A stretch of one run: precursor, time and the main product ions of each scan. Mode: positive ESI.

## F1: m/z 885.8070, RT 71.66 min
strong (>30%): 538.6586 868.8480
medium (5-30%): 537.6764 611.6879 612.6848 626.6565
weak (<5%): 564.6684 601.6740 625.6359 628.6825 629.6816

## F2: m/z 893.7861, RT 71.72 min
strong (>30%): 563.6467 611.6180
medium (5-30%): 313.2867 579.6589 580.6860 591.6587 592.6516 593.6553 594.6470 605.6658 606.6339 619.6974 620.6825 637.6272 651.6532 653.6442 875.8642 876.9063

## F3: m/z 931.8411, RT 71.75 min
strong (>30%): 914.9254
medium (5-30%): 580.6394 581.6335 582.6498 604.6279 606.7407 607.6489 608.7191 628.6456 629.6354 630.6617 631.6525 632.6757 656.6442 657.6866 658.7046 913.9816
weak (<5%): 603.6180

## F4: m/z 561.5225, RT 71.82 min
strong (>30%): 289.2351 307.2651 543.5806
medium (5-30%): 120.9895 123.0845 135.0886 137.0282 149.0755 151.0155 163.0634 177.0879 191.1830 205.2071 207.1600 219.2144 237.2131 279.2517 295.2808

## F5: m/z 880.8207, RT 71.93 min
strong (>30%): 578.6175 579.6079 580.6071 581.6027 606.6534 607.6092
medium (5-30%): 552.5750 553.6505 577.6063 605.6716 863.8626
weak (<5%): 551.5757 862.9736

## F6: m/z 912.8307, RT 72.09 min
strong (>30%): 604.5397 605.5403 606.5518 607.5565 608.5598 626.5195 627.5232 628.5333 629.5370 630.5354
medium (5-30%): 95.0850 157.1787 184.0728 235.8120 507.7596 654.5577 655.5450 677.9202

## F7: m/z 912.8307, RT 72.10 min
strong (>30%): 563.6363 566.6793 567.6641 895.9327
medium (5-30%): 565.6942 613.6535 625.7010 626.6590 627.6290 628.6536 629.6682 639.6559 653.6836 654.6923 655.6644 895.2682
weak (<5%): 630.7083 638.8041

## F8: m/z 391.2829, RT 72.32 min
strong (>30%): 113.0454 148.9318 279.1229
medium (5-30%): 71.0625 166.9339 261.0719 373.3741
weak (<5%): 374.2763

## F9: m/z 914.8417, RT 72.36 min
strong (>30%): 566.6235 897.9081
medium (5-30%): 565.6186 567.6137 612.6053 613.7048 640.6792 641.7095 897.0771
weak (<5%): 611.6614 627.6534 629.6969 654.6797 655.6601

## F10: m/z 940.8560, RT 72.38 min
strong (>30%): 923.9202
medium (5-30%): 591.6542 592.6530 593.6337 640.6281 641.7189 655.6289 656.6927 923.1596
weak (<5%): 315.3152 607.6725 608.7261 612.7083 613.6047 639.6622 652.6610 653.6968 922.0002

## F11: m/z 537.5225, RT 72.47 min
strong (>30%): 95.0852 96.0884 97.1011 99.1161 109.1012 111.1172 123.1172 239.2368 240.2403 297.2754 298.2837 300.3250
medium (5-30%): 112.9354 190.0739 191.8151 338.3847 484.5084

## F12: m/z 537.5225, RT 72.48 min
strong (>30%): 300.3056
weak (<5%): 141.1473 263.2019 281.1125 282.3440

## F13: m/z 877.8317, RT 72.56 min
strong (>30%): 577.6050 578.5901 604.6314
medium (5-30%): 576.6471 603.6356 606.6530 860.8871
weak (<5%): 575.5945 579.5129 580.6671 605.8026 860.0206

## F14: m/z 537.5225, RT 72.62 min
strong (>30%): 225.1707 281.2023 519.9677
medium (5-30%): 113.1208 123.0472 127.1268 141.1357 151.0795 155.0946 169.1169 183.1659 239.2623 257.2610 263.2632 269.2223 297.2538 309.3531 504.2283

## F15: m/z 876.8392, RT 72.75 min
strong (>30%): 577.6273 603.6351
medium (5-30%): 575.7142 605.6289 859.9166
weak (<5%): 549.5789 563.6608 579.6658 589.6841 591.6456 859.0706

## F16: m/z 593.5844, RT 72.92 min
strong (>30%): 309.3290 575.5590 576.8064 585.0057
medium (5-30%): 155.0826 169.1563 183.0879 197.1455 211.2200 267.3164 281.2979 291.3595 297.1918 307.3167 325.3839 337.3913 533.4055 585.6443

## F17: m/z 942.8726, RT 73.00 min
strong (>30%): 925.8961
medium (5-30%): 593.7017 594.6878 595.6630 640.6699 641.7696 669.7325
weak (<5%): 620.7502 621.7256 643.7841 654.7180 655.7119 668.7600 924.0289 926.5683

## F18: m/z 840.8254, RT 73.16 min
strong (>30%): 822.9685
medium (5-30%): 184.0759 538.6487 552.6362 563.6399 566.7704 567.6063 579.5880 604.6928 627.5081 728.7123 763.5405 766.7968 780.8205 782.7504 784.0493 795.0773 823.9583

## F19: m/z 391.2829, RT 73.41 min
strong (>30%): 113.0428 148.9501 279.1188
medium (5-30%): 166.9670 261.0439 373.2981
weak (<5%): 374.3879

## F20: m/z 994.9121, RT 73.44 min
strong (>30%): 647.7402 977.8445
medium (5-30%): 611.6107 649.7985 721.7170
weak (<5%): 619.6010 625.5742 627.7493 648.7352 667.7419 673.6608 693.7691 695.7538

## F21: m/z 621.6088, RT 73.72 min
strong (>30%): 141.1225 155.0458 183.1832 197.1752 225.2238 253.2727 297.3221 309.3007 337.3872 347.3499 364.4307 563.2757 565.2997 585.6725 603.6279 604.4462
medium (5-30%): 211.2486 561.5639

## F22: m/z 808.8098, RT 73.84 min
strong (>30%): 184.0728
medium (5-30%): 146.9819 285.2800 311.2959 339.3249 367.3575 395.3865 423.4197 451.4481 479.4801 507.5120 535.5413 625.5084
weak (<5%): 297.7173 369.3745 642.6865 705.9467 772.3716

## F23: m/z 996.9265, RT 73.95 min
strong (>30%): 980.0212
medium (5-30%): 647.7585 649.8952 650.8989 651.9391 675.8288 684.7809 695.8762 710.0521 723.8473 739.9104 912.0595 937.0054 938.9938 952.4708 978.9966
weak (<5%): 627.7944 697.9044

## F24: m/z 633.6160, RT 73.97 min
strong (>30%): 377.3969 573.6263 615.7621
medium (5-30%): 155.1787 169.1732 239.1988 265.1892 293.3144 321.3969 349.3522 351.2257 361.3730 373.3372 545.6753 575.7069 597.6694 616.7441 617.6387

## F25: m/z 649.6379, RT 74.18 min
strong (>30%): 374.3745 375.3908 392.4224 393.4429 631.6365
medium (5-30%): 163.0892 197.2335 225.2147 281.3310 297.2330 309.3276 365.3941 366.4284 367.4077 373.4059 391.4659 593.4601 632.7361

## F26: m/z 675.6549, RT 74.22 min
strong (>30%): 307.3061 373.4058 374.4060 391.4055 392.4612 393.4307 657.5735 658.6579
medium (5-30%): 155.0894 179.1380 239.2397 247.2048 279.2473 375.4373 419.4615 613.6665 615.5668 639.8354

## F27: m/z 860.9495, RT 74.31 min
strong (>30%): 184.0727 860.9521
medium (5-30%): 173.8548 173.9459 186.0783 314.9273 335.6997 479.7258 691.7451
weak (<5%): 112.9142 127.8995 435.6636 750.8447 750.8816

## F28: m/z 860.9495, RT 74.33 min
strong (>30%): 843.1086 843.9848
weak (<5%): 841.9893

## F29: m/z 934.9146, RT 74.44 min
strong (>30%): 95.0856 108.9240 126.9762 184.0737 189.0193 201.1269 224.8872 552.7704 593.5892 662.6152 680.8808 718.7576 757.4725 816.1924 867.4529 878.4031

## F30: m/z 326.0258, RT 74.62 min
strong (>30%): 224.9787 266.0051 266.9891
medium (5-30%): 222.9936 223.9780 233.0358
weak (<5%): 153.0695 215.0245 248.9734 251.0464

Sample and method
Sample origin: Homo sapiens
Acquired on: LTQ Orbitrap Velos
Material: Calu-3 2B4 cells
Time: 7 hours
Method: lipidomics, positive mode
Treatment: MERS-CoV expressing RFP infection
Data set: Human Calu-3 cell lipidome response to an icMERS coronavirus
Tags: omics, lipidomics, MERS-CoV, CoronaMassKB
